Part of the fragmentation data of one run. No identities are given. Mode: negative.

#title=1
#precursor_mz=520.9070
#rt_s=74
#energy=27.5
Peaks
71.1008 -- 44
91.9736 -- 99
91.9784 -- 71
94.9263 -- 83
96.0640 -- 60
174.1583 -- 60
268.8027 -- 100
468.0185 -- 66

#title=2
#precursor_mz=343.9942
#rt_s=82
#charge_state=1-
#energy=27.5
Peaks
103.9216 -- 20
104.9295 -- 11
158.9636 -- 11
212.0258 -- 5
227.9843 -- 21
245.9946 -- 14
256.0156 -- 51
274.0251 -- 7
300.0052 -- 100
343.9949 -- 57

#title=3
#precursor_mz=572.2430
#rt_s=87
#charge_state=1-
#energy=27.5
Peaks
91.9750 -- 6
102.0411 -- 2
514.2844 -- 100
572.2431 -- 29

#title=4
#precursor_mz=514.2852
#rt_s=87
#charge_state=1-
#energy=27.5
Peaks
57.1451 -- 5
91.9766 -- 1
514.2845 -- 100

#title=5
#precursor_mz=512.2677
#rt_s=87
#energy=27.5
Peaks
56.9210 -- 5
91.9729 -- 5
91.9780 -- 3
149.0181 -- 2
215.9652 -- 3
288.8508 -- 3
295.3148 -- 3
345.1075 -- 3
405.0255 -- 3
512.2692 -- 100

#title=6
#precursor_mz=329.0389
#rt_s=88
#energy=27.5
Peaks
185.9728 -- 6
214.0041 -- 34
241.0604 -- 8
255.0301 -- 5
257.0459 -- 7
267.0302 -- 10
283.0249 -- 28
285.0407 -- 10
301.0355 -- 100
311.0200 -- 75

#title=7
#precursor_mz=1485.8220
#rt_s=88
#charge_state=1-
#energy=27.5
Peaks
246.1063 -- 77
341.3560 -- 76
473.7129 -- 81
547.8603 -- 84
765.9274 -- 89
899.9005 -- 75
1096.4762 -- 100
1478.6233 -- 99

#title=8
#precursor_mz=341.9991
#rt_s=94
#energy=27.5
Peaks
83.0536 -- 13
84.9249 -- 14
91.9728 -- 15
101.9259 -- 25
106.9616 -- 14
174.7876 -- 12
225.9895 -- 17
254.0215 -- 41
298.0094 -- 100
342.0003 -- 70

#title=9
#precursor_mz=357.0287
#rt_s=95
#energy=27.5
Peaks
91.9746 -- 5
245.0519 -- 7
285.0448 -- 4
289.0410 -- 4
329.0329 -- 6
357.0296 -- 100

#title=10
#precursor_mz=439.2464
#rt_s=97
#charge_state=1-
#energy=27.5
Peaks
91.9750 -- 100
98.0446 -- 45
244.9309 -- 43
304.2928 -- 42
310.2536 -- 45
349.3580 -- 54

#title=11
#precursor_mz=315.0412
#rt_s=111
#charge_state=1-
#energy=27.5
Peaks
91.9755 -- 1
107.0352 -- 1
135.0314 -- 1
150.8387 -- 1
199.0320 -- 2
227.0620 -- 1
229.0415 -- 1
271.0520 -- 12
289.0631 -- 4
315.0419 -- 100

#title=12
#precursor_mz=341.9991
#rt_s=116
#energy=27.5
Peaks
52.9791 -- 12
91.9738 -- 25
101.9265 -- 20
143.1041 -- 13
164.1803 -- 13
174.0620 -- 13
243.9993 -- 19
254.0215 -- 53
298.0101 -- 100
341.9995 -- 73

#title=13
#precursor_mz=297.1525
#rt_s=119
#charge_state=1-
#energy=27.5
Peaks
91.9771 -- 1
183.0128 -- 2
279.1981 -- 1
291.0583 -- 1
297.1531 -- 100

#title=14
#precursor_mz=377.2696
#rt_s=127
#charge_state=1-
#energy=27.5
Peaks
50.9756 -- 2
61.8986 -- 2
82.0165 -- 3
91.9732 -- 5
91.9784 -- 4
191.9258 -- 3
265.1523 -- 3
377.2702 -- 100

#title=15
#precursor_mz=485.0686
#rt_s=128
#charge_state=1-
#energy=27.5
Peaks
91.9733 -- 75
91.9778 -- 100
133.8533 -- 49
246.0542 -- 49
248.9902 -- 62
271.2644 -- 52
307.0084 -- 73
389.8857 -- 60

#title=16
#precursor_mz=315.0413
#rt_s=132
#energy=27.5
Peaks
91.9768 -- 1
181.8706 -- 1
199.0318 -- 2
227.0633 -- 1
229.0433 -- 1
271.0520 -- 11
289.0623 -- 3
297.2440 -- 2
313.2397 -- 1
315.0418 -- 100

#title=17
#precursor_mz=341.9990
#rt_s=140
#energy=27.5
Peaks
59.0821 -- 20
91.9730 -- 32
91.9781 -- 21
99.9164 -- 21
109.0807 -- 23
188.1208 -- 28
254.0207 -- 39
298.0103 -- 100
342.0005 -- 39

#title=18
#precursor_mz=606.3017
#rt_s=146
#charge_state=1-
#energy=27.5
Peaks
53.9470 -- 50
63.0586 -- 53
89.0249 -- 55
91.9728 -- 84
91.9788 -- 100
120.0741 -- 59
270.8917 -- 56
279.0198 -- 60
305.8238 -- 53
599.4060 -- 59

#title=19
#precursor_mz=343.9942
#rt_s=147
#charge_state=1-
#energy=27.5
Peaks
103.9217 -- 18
104.9295 -- 10
158.9635 -- 12
212.0257 -- 8
227.9847 -- 18
245.9951 -- 17
256.0156 -- 46
274.0252 -- 7
300.0051 -- 100
343.9952 -- 63

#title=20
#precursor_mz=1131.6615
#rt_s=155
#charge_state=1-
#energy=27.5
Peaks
91.9757 -- 2
224.0700 -- 11
242.0808 -- 4
259.2433 -- 6
279.2331 -- 9
303.2329 -- 100
327.2328 -- 4
504.3094 -- 5
528.3098 -- 73
552.3090 -- 5

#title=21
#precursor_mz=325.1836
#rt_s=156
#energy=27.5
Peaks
91.9750 -- 2
183.0135 -- 2
325.1846 -- 100

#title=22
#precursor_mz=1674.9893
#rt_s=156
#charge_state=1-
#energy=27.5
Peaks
135.3190 -- 15
303.2337 -- 96
528.3112 -- 100
557.9511 -- 30
1270.3630 -- 31
1438.6089 -- 37

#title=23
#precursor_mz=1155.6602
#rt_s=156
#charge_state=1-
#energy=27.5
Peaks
80.0396 -- 14
88.9582 -- 16
91.9758 -- 100
303.2338 -- 66
327.2336 -- 34
482.8096 -- 18
528.3090 -- 49
552.3094 -- 46

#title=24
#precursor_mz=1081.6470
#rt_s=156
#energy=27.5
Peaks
76.0308 -- 14
91.9741 -- 100
224.0709 -- 19
253.2177 -- 38
268.8520 -- 15
303.2324 -- 56
435.9850 -- 17
478.2957 -- 29
528.3129 -- 36

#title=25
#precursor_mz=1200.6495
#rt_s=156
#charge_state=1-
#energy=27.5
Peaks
91.9751 -- 100
112.9870 -- 36
154.8182 -- 17
238.0908 -- 17
316.2844 -- 17
328.3532 -- 16
375.0686 -- 16
522.0031 -- 16
1051.6449 -- 19
1073.6680 -- 17

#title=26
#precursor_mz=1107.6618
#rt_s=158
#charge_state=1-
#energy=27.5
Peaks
91.9727 -- 2
91.9779 -- 2
224.0699 -- 18
242.0797 -- 6
259.2436 -- 7
279.2331 -- 100
303.2332 -- 87
504.3100 -- 77
528.3102 -- 77
528.3918 -- 3

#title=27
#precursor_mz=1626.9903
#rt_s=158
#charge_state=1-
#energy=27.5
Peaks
224.0698 -- 9
242.0799 -- 5
279.2022 -- 4
279.2332 -- 86
303.2335 -- 40
336.7029 -- 2
363.7963 -- 3
504.3103 -- 100
528.3102 -- 43
1428.4884 -- 3

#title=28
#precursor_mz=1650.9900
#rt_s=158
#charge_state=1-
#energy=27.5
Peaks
231.3354 -- 7
249.0466 -- 7
279.2335 -- 37
303.2335 -- 68
501.6288 -- 10
504.3085 -- 56
528.3100 -- 100
533.1722 -- 9
557.7826 -- 9
944.6311 -- 12

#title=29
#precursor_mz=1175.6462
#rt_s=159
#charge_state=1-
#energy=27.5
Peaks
91.9726 -- 50
91.9792 -- 32
111.9681 -- 10
112.9872 -- 100
237.7286 -- 9
258.7173 -- 10
269.0817 -- 10
286.0180 -- 10
369.1827 -- 11
907.7077 -- 10

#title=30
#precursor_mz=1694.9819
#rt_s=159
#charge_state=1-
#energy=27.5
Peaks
184.7005 -- 74
201.4939 -- 69
245.8881 -- 75
247.1816 -- 65
266.0602 -- 61
299.2957 -- 74
317.0236 -- 86
507.9207 -- 100
610.9285 -- 88

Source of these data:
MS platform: Thermo Q Exactive Orbitrap
Study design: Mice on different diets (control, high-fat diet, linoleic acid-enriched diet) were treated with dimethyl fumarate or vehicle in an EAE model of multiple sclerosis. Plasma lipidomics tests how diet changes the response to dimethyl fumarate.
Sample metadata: run type: pooled QC; chromatography: Reversed phase; Thermo Acclaim C30 (150 x 2.1mm,3um); material: Blood (plasma)
Title: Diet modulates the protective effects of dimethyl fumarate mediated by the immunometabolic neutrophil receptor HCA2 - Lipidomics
